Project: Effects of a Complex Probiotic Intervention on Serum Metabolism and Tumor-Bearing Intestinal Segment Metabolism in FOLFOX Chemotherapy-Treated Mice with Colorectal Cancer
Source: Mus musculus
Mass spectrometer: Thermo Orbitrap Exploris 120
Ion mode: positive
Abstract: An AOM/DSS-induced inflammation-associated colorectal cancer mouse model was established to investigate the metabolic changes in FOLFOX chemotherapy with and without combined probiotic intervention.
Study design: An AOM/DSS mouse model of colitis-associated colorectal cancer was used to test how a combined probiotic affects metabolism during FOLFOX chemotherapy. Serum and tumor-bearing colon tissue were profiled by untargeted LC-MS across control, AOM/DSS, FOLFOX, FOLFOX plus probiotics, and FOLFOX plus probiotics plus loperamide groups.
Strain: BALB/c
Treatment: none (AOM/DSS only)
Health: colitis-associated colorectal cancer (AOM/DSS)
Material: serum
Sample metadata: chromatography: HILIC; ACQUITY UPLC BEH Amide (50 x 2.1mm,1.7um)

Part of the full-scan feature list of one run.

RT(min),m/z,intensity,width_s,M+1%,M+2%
4.60,606.942,1.2e5,4,118,-
4.60,848.395,1.0e5,5,81,-
4.60,1096.412,7.6e4,22,-,-
4.60,971.263,7.6e4,28,-,-
4.60,1095.040,6.6e4,15,166,-
4.60,142.027,5.4e4,13,-,-
4.60,263.038,4.7e4,16,-,-
4.60,815.858,4.5e4,3,-,-
4.62,982.989,2.6e5,3,-,-
4.62,281.048,2.4e5,14,-,-
4.62,982.740,2.2e5,4,81,-
4.62,1093.168,2.0e5,38,73,-
4.62,1093.417,1.7e5,32,35,-
4.62,1090.543,1.4e5,35,-,-
4.62,982.488,1.1e5,3,88,-
4.62,977.244,9.7e4,3,-,-
4.62,977.493,9.6e4,4,-,-
4.62,1096.164,9.0e4,19,36,68
4.62,316.979,6.3e4,16,-,-
4.62,297.022,6.1e4,17,-,-
4.62,294.174,4.7e4,72,-,-
4.63,184.073,2.7e6,8,5,-
4.63,304.162,7.4e5,9,12,-
4.63,262.051,3.3e5,8,9,-
4.63,1092.419,1.2e5,16,199,-
4.63,239.001,1.0e5,22,-,-
4.63,206.055,9.8e4,6,-,-
4.63,217.155,9.2e4,24,-,-
4.63,1094.290,7.5e4,9,77,-
4.63,876.737,7.3e4,18,-,-
4.63,969.595,6.7e4,33,-,-
4.63,1096.539,5.9e4,18,-,-
4.63,1098.037,5.0e4,21,121,-
4.63,1096.664,5.0e4,18,-,-
4.64,110.071,1.4e6,3,-,-
4.64,1093.541,1.8e5,23,28,-
4.64,971.597,1.1e5,35,-,-
4.64,1094.165,9.2e4,9,-,-
4.64,1090.165,7.1e4,14,-,-
4.64,275.160,7.0e4,13,-,-
4.64,973.266,5.7e4,24,-,-
4.64,969.485,5.0e4,24,-,-
4.66,1092.293,1.1e5,12,-,-
4.66,1095.916,1.1e5,13,38,50
4.66,971.486,1.0e5,40,94,-
4.66,1092.040,9.6e4,12,175,-
4.66,971.375,9.2e4,38,-,-
4.66,241.031,8.9e4,24,-,-
4.66,1090.291,8.5e4,21,-,-
4.66,973.708,8.3e4,32,94,-
4.66,1094.916,8.0e4,13,-,-
4.66,976.593,5.0e4,6,-,-
4.66,352.909,4.5e4,31,-,-
4.67,276.155,5.5e5,10,12,-
4.67,1093.292,2.3e5,27,-,-
4.67,293.171,1.4e5,16,-,-
4.67,1092.167,1.2e5,9,194,-
4.67,1091.914,7.3e4,16,-,-
4.67,1089.913,5.4e4,9,173,-
4.67,262.140,5.3e4,7,-,-
4.67,298.138,4.9e4,9,-,-
4.68,221.150,7.3e5,14,8,-
4.68,973.928,8.6e4,16,-,-
4.70,1093.914,1.1e5,17,-,-
4.70,1095.416,9.0e4,24,-,-
4.70,1094.666,7.7e4,14,113,-
4.70,876.837,7.7e4,22,-,-
4.70,1096.040,7.6e4,22,-,-
4.70,307.150,7.4e4,18,-,-
4.70,370.074,6.6e4,19,-,-
4.70,1091.789,5.5e4,16,-,-
4.70,1090.038,5.3e4,16,-,-
4.70,973.154,4.6e4,7,-,-
4.71,427.095,1.7e5,15,-,-
4.71,345.077,5.3e4,5,-,-
4.72,375.224,5.3e5,2,-,-
4.72,1090.918,1.2e5,29,-,-
4.72,1093.791,1.2e5,16,-,-
4.72,1094.039,8.4e4,13,-,-
4.74,318.130,2.2e5,63,-,-
4.74,399.145,1.3e5,28,-,-
4.74,874.638,9.9e4,30,-,-
4.74,172.108,7.0e4,20,-,-
4.74,874.938,5.0e4,7,-,-
4.74,196.072,4.6e4,63,-,-
4.75,110.071,1.7e6,34,5,-
4.75,83.060,9.8e5,29,-,-
4.75,157.074,2.5e5,55,-,-
4.75,289.140,1.5e5,25,-,-
4.75,204.147,1.3e5,16,-,-
4.75,974.261,6.4e4,19,-,-
4.76,170.093,2.8e6,61,8,-
4.76,242.642,8.6e5,3,25,-
4.76,613.159,1.6e5,16,26,-
4.76,484.277,1.4e5,4,-,-
4.76,124.087,1.4e5,62,-,-
4.76,664.786,8.0e4,3,-,-
4.76,231.170,6.1e4,13,-,-
4.76,971.152,5.7e4,15,-,-
4.77,142.948,7.6e4,14,-,-
4.77,82.053,5.8e4,55,-,-
4.79,70.065,5.3e5,4,-,-
4.79,95.060,1.1e5,66,-,-
4.80,205.155,7.6e5,16,10,-
4.80,156.070,2.1e5,14,-,-
4.80,279.686,8.6e4,6,-,-
4.80,220.925,7.6e4,34,-,-
4.80,1098.413,7.1e4,22,-,-
4.80,200.023,7.0e4,64,-,-
4.80,145.097,6.5e4,69,-,-
4.81,115.087,1.7e6,20,6,-
4.81,218.150,1.8e5,15,-,-
4.81,974.150,7.5e4,22,-,-
4.81,159.113,5.4e4,104,-,-
4.81,134.094,5.0e4,20,-,-
4.83,156.069,2.0e5,17,-,-
4.83,160.108,8.7e4,7,-,-
4.83,969.373,4.8e4,10,-,-
4.84,972.039,6.2e4,35,-,-
4.84,126.091,5.6e4,15,-,-
4.84,238.155,5.2e4,30,-,-
4.85,188.139,1.0e6,13,-,-
4.85,876.241,1.2e5,23,-,-
4.85,1091.167,9.2e4,18,-,-
4.85,876.041,8.1e4,27,-,-
4.85,143.118,5.4e4,8,-,-
4.87,83.060,1.0e6,7,-,-
4.87,1090.667,1.7e5,23,-,-
4.87,874.838,8.9e4,5,-,-
4.87,976.260,4.9e4,22,-,-
4.89,174.124,5.8e5,13,-,-
4.89,70.065,5.6e5,25,-,-
4.89,240.111,2.1e5,4,-,-
4.89,177.123,2.0e5,52,-,-
4.89,1091.292,8.3e4,13,-,-
4.89,1187.166,4.5e4,7,-,-
4.90,191.139,2.7e6,17,9,-
4.90,189.135,1.7e6,23,8,-
4.90,130.097,2.4e5,27,-,-
4.90,521.272,1.4e5,5,-,-
4.90,521.021,1.4e5,7,71,-
4.90,197.100,7.0e4,17,-,-
4.90,1039.021,6.8e4,7,-,-
4.90,260.172,5.2e4,14,-,-
4.90,1091.415,4.5e4,16,-,-
4.91,175.106,1.5e5,23,-,-
4.91,260.197,1.5e5,4,-,-
4.91,971.708,1.2e5,31,-,-
4.91,1091.042,1.1e5,28,-,-
4.91,876.539,9.6e4,31,-,-
4.91,272.018,9.2e4,42,-,-
4.91,1038.897,8.6e4,14,-,-
4.91,175.135,7.0e4,10,-,-
4.91,973.599,6.6e4,20,-,-
4.91,1038.648,5.5e4,15,-,-
4.91,253.096,5.4e4,24,-,-
4.92,175.111,3.8e5,19,-,-
4.92,175.129,3.7e5,24,-,-
4.92,319.161,1.9e5,21,-,-
4.92,1090.792,1.5e5,29,-,-
4.92,156.070,1.4e5,11,-,-
4.92,147.121,8.8e4,17,-,-
4.92,874.738,8.1e4,24,-,-
4.94,158.092,2.6e5,24,-,-
4.94,874.438,9.9e4,28,-,-
4.94,874.238,4.7e4,10,-,-
4.95,176.116,6.1e5,24,4,-
4.95,144.102,1.6e5,37,-,-
4.95,875.940,7.0e4,29,-,-
4.95,969.817,4.6e4,19,-,-
4.96,876.340,1.4e5,15,-,-
4.96,191.077,1.2e5,17,-,-
4.96,157.108,1.2e5,22,-,-
4.96,148.110,8.9e4,16,-,-
4.96,973.818,7.6e4,34,-,-
4.96,973.378,7.6e4,14,-,-
4.97,129.102,2.9e5,32,-,-
4.97,169.094,1.5e5,11,-,-
4.97,297.145,1.1e5,37,-,-
4.97,874.337,8.5e4,12,-,-
4.97,391.961,7.0e4,40,-,-
4.97,85.084,5.2e4,20,-,-
4.99,876.140,1.2e5,19,61,-
4.99,1038.771,8.8e4,4,-,-
5.00,83.060,1.1e6,5,-,-
5.00,175.127,2.3e5,22,-,-
5.00,216.134,8.2e4,98,-,-
5.00,158.165,7.3e4,77,-,-
5.00,971.928,7.1e4,37,-,-
5.00,194.118,4.9e4,96,-,-
5.01,84.081,8.5e5,19,-,-
5.01,357.250,5.7e5,5,17,-
5.01,208.156,1.9e5,14,-,-
5.01,106.086,1.6e5,116,-,-
5.01,179.128,1.0e5,5,-,-
5.01,147.119,7.3e4,17,-,-
5.02,161.128,2.8e6,13,7,-
5.02,973.488,7.3e4,32,-,-
5.02,1039.145,6.4e4,15,-,-
5.04,175.132,1.5e5,24,-,-
5.04,228.090,9.2e4,38,-,-
5.04,175.103,7.0e4,17,-,-
5.05,309.166,1.3e6,42,-,-
5.05,369.250,9.9e4,5,-,-
5.06,1098.164,4.7e4,5,-,-
5.08,874.538,1.0e5,30,-,-
5.08,874.238,7.3e4,4,-,-
5.09,151.626,1.7e5,6,-,-
5.09,223.045,6.7e4,76,-,-
5.10,175.143,1.1e6,9,12,-
5.10,298.187,2.2e5,12,-,-
5.10,310.169,1.8e5,30,-,-
5.10,876.440,9.2e4,34,-,-
5.13,72.081,3.2e5,83,-,-
5.13,197.988,9.2e4,64,-,-
5.13,174.973,5.6e4,50,-,-
5.13,92.071,5.1e4,74,-,-
5.14,139.050,5.0e4,98,-,-
5.15,104.071,7.6e5,90,4,-
5.15,74.060,6.3e5,45,-,-
5.15,146.081,2.3e5,91,-,-
5.15,152.071,1.5e5,118,-,-
5.15,151.062,1.1e5,119,-,-
5.15,98.060,8.5e4,99,-,-
5.15,127.098,5.7e4,49,-,-
5.15,108.044,4.8e4,44,-,-
5.15,107.060,4.5e4,36,-,-
5.16,126.055,3.6e5,93,8,-
5.16,175.111,2.0e5,3,-,-
5.16,109.076,1.2e5,76,-,-
5.16,263.175,6.5e4,96,-,-
5.19,156.070,1.0e5,8,-,-
5.19,316.188,5.5e4,30,-,-
5.20,206.152,7.1e4,10,-,-
5.20,84.064,6.1e4,105,-,-
5.20,124.039,5.7e4,105,-,-
5.20,317.115,5.5e4,59,-,-
5.20,218.211,4.6e4,30,-,-
5.22,202.180,1.1e5,108,-,-
5.23,114.066,7.9e5,108,-,-
5.24,97.076,6.6e5,91,6,-
5.24,120.081,1.5e5,23,-,-
5.24,230.248,5.9e4,10,-,-
5.26,122.081,9.3e5,84,-,-
5.26,250.178,1.2e5,46,-,-
5.26,191.154,7.6e4,20,-,-
5.26,165.139,7.4e4,26,-,-
5.27,301.141,1.1e5,92,-,-
5.27,151.123,7.3e4,28,-,-
5.28,177.139,8.5e4,24,-,-
5.30,680.481,6.4e4,8,49,-
5.30,106.065,5.9e4,22,-,-
5.30,135.121,4.7e4,117,-,-
5.31,663.454,6.9e4,8,49,-
5.31,276.207,5.3e4,16,-,-
5.38,205.170,5.4e4,20,-,-
5.39,289.072,5.5e4,38,-,-
5.42,130.159,4.2e5,16,10,-
5.44,260.212,8.9e4,16,-,-
5.44,246.197,7.9e4,22,-,-
5.44,183.149,5.6e4,28,-,-
5.48,382.877,4.6e4,32,-,-
5.57,250.988,1.1e5,26,-,-
5.69,338.342,3.1e5,25,23,-
5.73,647.460,1.7e5,22,-,-
5.77,445.185,5.2e4,37,-,-
5.81,648.463,8.0e4,22,31,-
5.93,74.097,1.5e6,7,-,-
5.93,102.128,7.6e5,6,-,-
